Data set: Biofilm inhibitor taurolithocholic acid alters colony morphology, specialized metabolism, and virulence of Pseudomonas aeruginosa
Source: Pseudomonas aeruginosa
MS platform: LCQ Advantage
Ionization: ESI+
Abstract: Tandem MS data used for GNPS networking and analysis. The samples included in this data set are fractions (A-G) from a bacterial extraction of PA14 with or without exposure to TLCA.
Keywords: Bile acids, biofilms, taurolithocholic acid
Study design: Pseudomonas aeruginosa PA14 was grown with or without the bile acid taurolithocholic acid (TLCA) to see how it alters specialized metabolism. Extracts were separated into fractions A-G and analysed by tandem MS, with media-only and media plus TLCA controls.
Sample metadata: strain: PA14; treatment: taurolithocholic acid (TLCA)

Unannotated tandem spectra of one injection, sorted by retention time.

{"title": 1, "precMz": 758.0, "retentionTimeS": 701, "peaks": [[220.9, 6], [230.2, 5], [264.7, 9], [275.0, 7], [281.1, 9], [282.3, 11], [296.4, 6], [297.3, 5], [298.5, 70], [312.4, 5], [325.0, 6], [354.8, 5], [358.4, 100], [415.0, 15], [428.9, 20], [496.2, 11], [502.8, 54], [509.9, 6], [513.3, 7], [520.2, 5], [564.7, 11], [598.2, 14], [602.2, 8], [645.2, 11], [647.0, 10], [700.6, 9], [723.3, 5], [739.3, 14]]}

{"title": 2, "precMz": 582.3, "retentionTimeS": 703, "peaks": [[210.6, 38], [244.9, 36], [257.3, 30], [277.0, 47], [342.0, 37], [367.6, 52], [370.0, 32], [424.0, 43], [436.7, 38], [464.3, 40], [474.2, 55], [476.1, 35], [488.0, 68], [493.2, 33], [495.0, 35], [496.5, 79], [509.3, 70], [510.1, 58], [536.1, 53], [537.5, 34], [538.3, 29], [540.9, 30], [550.8, 40], [558.8, 46], [563.2, 100], [564.0, 53], [566.5, 45], [573.5, 73]]}

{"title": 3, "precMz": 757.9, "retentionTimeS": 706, "peaks": [[265.1, 25], [280.9, 18], [282.7, 11], [296.9, 10], [298.5, 100], [327.1, 8], [344.4, 17], [358.4, 46], [375.9, 7], [415.0, 37], [428.8, 48], [430.1, 16], [432.6, 15], [502.6, 65], [506.9, 14], [527.9, 9], [545.2, 8], [593.1, 8], [625.5, 24], [655.2, 7], [658.1, 8], [683.1, 8], [709.0, 13], [711.5, 14], [734.9, 15], [738.1, 12], [740.2, 8], [742.9, 8]]}

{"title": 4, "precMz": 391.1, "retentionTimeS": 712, "peaks": [[112.6, 5], [149.0, 100], [166.8, 57], [259.5, 4], [260.4, 13], [278.8, 63]]}

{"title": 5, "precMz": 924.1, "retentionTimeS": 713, "peaks": [[389.4, 70], [399.1, 71], [427.3, 24], [438.8, 65], [452.5, 71], [494.8, 84], [580.2, 61], [623.8, 36], [655.2, 48], [675.4, 59], [683.0, 28], [683.8, 57], [714.2, 24], [736.6, 41], [739.0, 35], [774.6, 47], [782.3, 28], [794.0, 79], [828.5, 23], [851.8, 60], [870.3, 22], [879.1, 46], [888.6, 37], [903.1, 34], [905.0, 53], [905.8, 52], [906.9, 100], [919.5, 47]]}

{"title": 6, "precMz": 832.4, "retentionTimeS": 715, "peaks": [[251.9, 29], [268.8, 29], [284.7, 28], [298.6, 100], [337.1, 39], [344.0, 81], [354.7, 70], [360.4, 28], [376.1, 24], [400.3, 41], [444.8, 40], [457.1, 34], [475.1, 32], [526.0, 34], [556.0, 44], [575.4, 25], [681.7, 43], [690.3, 38], [734.2, 66], [752.2, 30], [756.1, 22], [773.6, 57], [787.0, 42], [789.9, 32], [797.8, 28], [810.5, 97], [813.2, 28], [815.5, 39]]}

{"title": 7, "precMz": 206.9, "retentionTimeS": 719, "peaks": [[179.1, 86], [207.0, 100]]}

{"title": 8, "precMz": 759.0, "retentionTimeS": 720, "peaks": [[265.1, 4], [267.0, 18], [268.1, 10], [281.0, 9], [282.0, 5], [282.6, 14], [284.0, 7], [298.5, 100], [299.7, 5], [312.7, 14], [327.0, 8], [330.6, 7], [341.8, 8], [344.5, 8], [358.5, 41], [389.9, 4], [414.7, 14], [416.0, 5], [428.7, 36], [433.9, 6], [502.8, 39], [503.9, 5], [519.8, 12], [674.6, 5], [715.4, 10], [726.6, 5], [731.1, 4], [746.8, 9]]}

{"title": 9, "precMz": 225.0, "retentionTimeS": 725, "peaks": [[207.0, 100], [208.0, 19], [224.9, 22]]}

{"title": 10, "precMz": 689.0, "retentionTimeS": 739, "peaks": [[317.0, 26], [325.6, 29], [329.3, 26], [347.7, 14], [349.1, 38], [363.8, 52], [381.2, 38], [391.0, 45], [459.7, 57], [460.7, 17], [466.3, 6], [483.5, 20], [502.9, 5], [527.2, 26], [563.2, 18], [573.1, 64], [575.4, 28], [576.4, 17], [589.4, 22], [617.3, 11], [629.1, 8], [654.9, 100], [657.5, 4], [661.1, 30], [670.0, 28], [671.4, 41], [672.5, 6]]}

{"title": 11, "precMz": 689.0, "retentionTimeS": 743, "peaks": [[249.8, 49], [312.9, 100], [335.4, 10], [337.0, 37], [362.1, 6], [363.6, 28], [377.6, 29], [381.3, 36], [516.2, 11], [532.1, 32], [535.2, 26], [557.0, 66], [565.0, 31], [573.0, 18], [574.6, 52], [586.3, 9], [617.5, 4], [642.4, 5], [644.2, 26], [645.2, 6], [652.9, 18], [659.8, 38], [661.0, 10], [669.4, 57], [670.2, 17], [671.3, 26], [672.3, 48], [689.3, 31]]}

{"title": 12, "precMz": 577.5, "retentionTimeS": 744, "peaks": [[354.4, 44], [465.8, 100], [563.5, 6]]}

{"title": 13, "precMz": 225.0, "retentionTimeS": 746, "peaks": [[207.0, 100], [208.0, 18], [224.9, 16]]}

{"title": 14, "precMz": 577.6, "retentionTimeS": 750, "peaks": [[340.3, 5], [354.5, 53], [434.1, 6], [460.8, 8], [465.3, 14], [465.9, 100], [533.2, 11], [539.0, 5], [576.1, 16], [577.5, 5]]}

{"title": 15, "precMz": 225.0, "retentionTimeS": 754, "peaks": [[207.0, 100], [208.0, 12], [224.9, 19]]}

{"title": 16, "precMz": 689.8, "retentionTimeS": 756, "peaks": [[275.5, 19], [320.4, 8], [341.6, 59], [365.3, 25], [407.1, 25], [433.1, 100], [454.5, 8], [540.9, 53], [556.5, 25], [557.3, 13], [573.3, 7], [575.1, 32], [588.2, 8], [624.5, 34], [645.1, 53], [659.4, 47], [666.2, 38], [671.1, 29], [672.5, 36], [690.1, 22]]}

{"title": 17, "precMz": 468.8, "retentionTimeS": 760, "peaks": [[166.0, 5], [213.7, 12], [245.9, 100], [259.6, 5], [338.9, 24], [350.8, 10], [371.0, 19], [371.7, 7], [387.9, 12], [392.2, 12], [396.0, 16]]}

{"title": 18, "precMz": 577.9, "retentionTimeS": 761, "peaks": [[228.8, 6], [254.6, 5], [272.2, 12], [299.8, 20], [354.5, 55], [410.1, 5], [432.2, 8], [440.4, 6], [454.6, 10], [463.8, 8], [465.8, 100], [466.4, 22], [469.8, 9], [478.9, 7], [481.0, 15], [494.3, 6], [506.0, 5], [507.0, 8], [527.4, 6], [541.8, 13], [542.7, 13], [548.5, 6], [559.9, 8], [560.8, 13], [567.7, 22]]}

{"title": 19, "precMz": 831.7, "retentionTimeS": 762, "peaks": [[359.8, 17], [378.3, 4], [422.4, 7], [527.0, 5], [570.8, 5], [576.2, 100], [599.1, 6], [604.0, 66], [621.9, 12], [625.6, 8], [636.7, 9], [646.1, 15], [658.3, 4], [663.2, 15], [670.1, 13], [671.0, 9], [701.2, 9], [702.8, 7], [717.3, 7], [719.2, 59], [787.3, 5], [806.7, 5], [814.7, 10], [822.4, 10], [831.8, 12]]}

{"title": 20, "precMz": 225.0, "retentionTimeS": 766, "peaks": [[207.0, 100], [208.0, 11], [224.9, 19]]}

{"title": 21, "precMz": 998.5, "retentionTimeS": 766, "peaks": [[576.9, 12], [685.2, 30], [850.0, 4], [998.6, 100]]}

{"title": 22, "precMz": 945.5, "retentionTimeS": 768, "peaks": [[350.1, 37], [380.9, 63], [436.6, 37], [443.2, 46], [505.0, 31], [618.8, 25], [629.2, 37], [642.6, 23], [649.4, 43], [699.2, 37], [702.7, 99], [713.9, 24], [715.2, 24], [721.3, 51], [733.7, 64], [739.4, 30], [769.0, 52], [785.7, 53], [809.3, 60], [810.3, 26], [815.0, 26], [845.0, 100], [875.7, 28], [888.4, 35], [908.0, 27], [914.1, 24], [927.3, 56], [928.2, 44]]}

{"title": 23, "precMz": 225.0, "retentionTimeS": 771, "peaks": [[207.0, 100], [208.0, 8], [224.9, 17]]}

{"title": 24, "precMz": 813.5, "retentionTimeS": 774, "peaks": [[294.0, 34], [347.0, 26], [406.1, 29], [516.9, 100], [521.1, 19], [537.9, 36], [547.0, 42], [552.6, 48], [570.5, 51], [584.2, 47], [614.4, 40], [633.6, 44], [638.9, 43], [667.1, 70], [700.4, 31], [711.5, 39], [713.0, 72], [716.6, 53], [738.2, 69], [752.0, 35], [754.3, 65], [768.2, 45], [769.5, 26], [780.8, 25], [782.3, 26], [794.1, 46], [798.3, 40], [813.3, 25]]}

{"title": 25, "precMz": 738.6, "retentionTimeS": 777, "peaks": [[293.5, 48], [298.2, 7], [329.7, 7], [345.8, 74], [378.9, 9], [388.0, 5], [398.7, 34], [410.4, 45], [446.9, 15], [450.1, 28], [458.1, 8], [513.3, 18], [577.5, 43], [579.1, 43], [591.2, 8], [596.6, 26], [619.5, 8], [625.1, 23], [644.1, 11], [648.8, 8], [662.8, 36], [675.7, 11], [695.3, 6], [701.2, 100], [715.6, 53], [721.6, 48], [724.2, 7], [738.6, 6]]}

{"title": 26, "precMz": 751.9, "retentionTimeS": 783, "peaks": [[220.9, 76], [243.4, 16], [280.9, 65], [321.3, 25], [375.2, 41], [387.7, 24], [462.9, 47], [474.9, 31], [484.4, 78], [489.1, 26], [502.5, 42], [505.0, 30], [522.9, 38], [530.2, 21], [588.5, 32], [594.1, 31], [605.0, 19], [605.9, 74], [615.8, 26], [620.7, 50], [623.3, 42], [637.0, 17], [653.3, 57], [701.2, 53], [707.9, 100], [708.5, 45], [710.2, 94], [734.4, 40]]}

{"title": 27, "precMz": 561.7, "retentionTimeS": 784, "peaks": [[177.0, 20], [182.0, 21], [212.4, 19], [232.0, 26], [258.3, 24], [271.0, 32], [299.4, 44], [353.8, 25], [366.8, 35], [384.1, 24], [410.6, 44], [415.3, 50], [451.9, 18], [454.3, 100], [463.8, 35], [486.0, 46], [492.7, 50], [495.1, 26], [506.6, 62], [516.0, 56], [528.9, 20], [529.8, 26], [532.2, 30], [533.4, 18], [538.8, 42], [551.4, 25], [553.2, 29], [561.3, 50]]}

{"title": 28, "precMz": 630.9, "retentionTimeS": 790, "peaks": [[209.9, 43], [213.6, 25], [259.0, 27], [265.6, 19], [291.9, 26], [295.7, 25], [318.8, 32], [347.9, 18], [361.3, 13], [367.1, 19], [373.7, 37], [380.2, 33], [436.5, 26], [462.8, 35], [465.0, 12], [524.5, 23], [525.2, 18], [531.1, 14], [541.0, 100], [551.0, 16], [573.6, 38], [587.2, 23], [597.0, 23], [603.1, 14], [612.8, 77], [613.4, 46], [621.5, 22], [622.1, 26]]}

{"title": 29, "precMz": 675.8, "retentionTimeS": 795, "peaks": [[218.5, 57], [223.9, 12], [244.9, 14], [248.3, 26], [286.7, 45], [294.7, 56], [310.3, 23], [359.0, 32], [360.0, 6], [386.1, 5], [404.0, 21], [431.1, 5], [483.1, 8], [500.0, 9], [516.6, 36], [524.0, 10], [544.1, 38], [549.4, 23], [553.6, 26], [554.9, 10], [557.7, 7], [574.0, 12], [575.9, 17], [583.3, 8], [618.6, 24], [644.3, 30], [648.4, 100], [658.2, 14]]}

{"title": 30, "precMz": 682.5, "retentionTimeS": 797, "peaks": [[242.0, 10], [266.1, 8], [298.5, 37], [325.0, 7], [348.9, 24], [406.1, 26], [436.0, 19], [478.0, 21], [486.7, 6], [544.2, 36], [555.1, 8], [562.1, 15], [565.1, 13], [566.8, 9], [570.0, 36], [570.7, 16], [583.0, 54], [595.1, 66], [624.2, 34], [634.7, 18], [635.5, 9], [638.2, 11], [649.9, 15], [650.7, 27], [652.4, 46], [658.2, 18], [665.1, 13], [682.1, 100]]}

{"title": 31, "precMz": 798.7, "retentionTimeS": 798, "peaks": [[286.0, 79], [325.8, 40], [394.2, 17], [396.7, 33], [408.9, 19], [476.7, 22], [478.1, 18], [526.0, 28], [569.9, 42], [580.0, 25], [606.2, 36], [620.4, 25], [635.0, 53], [676.4, 26], [681.5, 100], [682.3, 29], [684.3, 32], [721.1, 88], [733.8, 32], [740.0, 68], [753.3, 85], [760.1, 52], [779.7, 30], [781.1, 20], [782.4, 24], [784.4, 21], [786.1, 70], [798.5, 66]]}

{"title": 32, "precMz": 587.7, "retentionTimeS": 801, "peaks": [[185.8, 22], [213.0, 75], [220.8, 88], [284.5, 36], [294.9, 41], [296.2, 40], [300.8, 17], [331.0, 9], [332.0, 24], [334.9, 20], [355.6, 20], [358.8, 73], [361.1, 26], [365.1, 30], [395.5, 19], [407.5, 12], [440.1, 44], [443.1, 39], [469.2, 43], [474.9, 15], [476.4, 22], [533.6, 35], [557.7, 20], [559.1, 100], [559.9, 6], [564.9, 15], [568.7, 4], [580.9, 12]]}

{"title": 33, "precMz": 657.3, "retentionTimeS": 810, "peaks": [[265.6, 23], [312.8, 10], [357.1, 30], [388.8, 100], [429.5, 8], [431.0, 48], [452.1, 40], [464.7, 67], [497.1, 29], [521.8, 78], [542.9, 19], [556.5, 45], [559.9, 24], [560.6, 4], [573.4, 8], [619.2, 8], [633.9, 16], [636.2, 23], [648.2, 23], [657.2, 33]]}

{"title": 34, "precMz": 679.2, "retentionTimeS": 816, "peaks": [[210.8, 10], [220.4, 10], [276.9, 5], [382.2, 10], [426.5, 5], [501.2, 5], [534.3, 29], [544.1, 27], [562.9, 15], [582.2, 10], [582.9, 2], [662.4, 18], [679.3, 100]]}

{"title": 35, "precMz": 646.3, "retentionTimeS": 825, "peaks": [[295.9, 28], [384.0, 33], [577.8, 100], [604.2, 77], [618.0, 69]]}

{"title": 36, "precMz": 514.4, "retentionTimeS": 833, "peaks": [[175.0, 22], [193.5, 33], [196.9, 40], [197.8, 32], [203.9, 54], [219.8, 20], [227.7, 21], [234.3, 23], [237.3, 32], [242.8, 27], [250.1, 98], [263.7, 31], [271.1, 30], [278.8, 21], [282.6, 100], [285.5, 25], [299.8, 26], [327.5, 36], [370.7, 33], [384.9, 35], [394.6, 20], [455.8, 64], [459.1, 20], [478.0, 25], [493.1, 21], [498.2, 54], [503.1, 27], [514.4, 25]]}

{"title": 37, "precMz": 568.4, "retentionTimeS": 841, "peaks": [[189.8, 79], [232.6, 4], [235.0, 6], [270.2, 100], [303.0, 27], [321.1, 18], [337.9, 34], [353.0, 60], [429.3, 33], [449.2, 25], [481.8, 15], [502.1, 24], [521.6, 37], [552.7, 42], [568.5, 56]]}

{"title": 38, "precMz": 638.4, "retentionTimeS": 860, "peaks": [[343.8, 9], [536.3, 26], [537.0, 100], [538.0, 7]]}

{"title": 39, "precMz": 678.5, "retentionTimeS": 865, "peaks": [[260.0, 22], [484.7, 77], [615.6, 68], [619.8, 31], [628.4, 100]]}

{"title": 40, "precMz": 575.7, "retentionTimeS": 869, "peaks": [[175.1, 43], [190.9, 19], [196.8, 19], [203.4, 14], [264.6, 13], [278.5, 15], [283.5, 26], [322.7, 27], [336.9, 27], [367.2, 32], [375.1, 100], [386.3, 15], [421.9, 36], [438.1, 19], [441.2, 58], [442.1, 16], [457.3, 21], [482.2, 29], [486.0, 18], [512.6, 14], [517.2, 14], [527.4, 12], [530.5, 50], [554.9, 37], [557.2, 20], [559.5, 33], [570.0, 18], [575.9, 22]]}

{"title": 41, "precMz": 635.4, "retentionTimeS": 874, "peaks": [[287.2, 27], [355.2, 5], [487.6, 10], [505.5, 16], [523.1, 65], [533.8, 100], [534.9, 26]]}

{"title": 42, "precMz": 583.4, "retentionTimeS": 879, "peaks": [[235.0, 13], [241.7, 34], [308.3, 100], [351.4, 20], [379.9, 23], [391.4, 22], [486.1, 34], [496.3, 13], [510.8, 9], [512.1, 35], [536.4, 30], [538.5, 21], [560.6, 69], [571.4, 77]]}

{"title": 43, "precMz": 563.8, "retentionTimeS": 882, "peaks": [[188.8, 61], [275.7, 19], [277.4, 12], [282.6, 18], [288.1, 80], [359.5, 100], [410.8, 15], [423.1, 8], [424.4, 43], [428.1, 24], [438.4, 11], [521.8, 10], [522.7, 9], [549.0, 23], [564.1, 84]]}

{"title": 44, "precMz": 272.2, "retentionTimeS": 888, "peaks": [[271.2, 23], [272.2, 100]]}

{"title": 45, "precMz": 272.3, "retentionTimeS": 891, "peaks": [[227.2, 1], [272.2, 100]]}

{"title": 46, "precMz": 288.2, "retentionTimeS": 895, "peaks": [[270.3, 1], [288.2, 100]]}

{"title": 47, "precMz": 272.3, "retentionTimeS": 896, "peaks": [[271.2, 20], [272.2, 100]]}

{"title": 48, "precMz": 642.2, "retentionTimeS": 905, "peaks": [[260.4, 24], [282.5, 57], [325.1, 35], [326.1, 31], [355.0, 7], [372.6, 25], [447.4, 22], [454.4, 12], [500.3, 28], [516.0, 100], [518.5, 53], [605.8, 9], [623.7, 47], [625.2, 28], [642.6, 25]]}

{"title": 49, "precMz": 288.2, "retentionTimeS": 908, "peaks": [[287.2, 12], [288.2, 100]]}

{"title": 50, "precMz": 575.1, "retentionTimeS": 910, "peaks": [[245.1, 6], [286.2, 10], [286.9, 8], [288.2, 100], [289.0, 17], [328.0, 8], [328.6, 4], [347.9, 8], [349.1, 5], [366.5, 6], [370.5, 8], [481.4, 6], [518.6, 13], [562.5, 5], [564.9, 5], [568.5, 7]]}

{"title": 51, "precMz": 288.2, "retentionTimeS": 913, "peaks": [[161.8, 1], [270.0, 1], [288.2, 100]]}
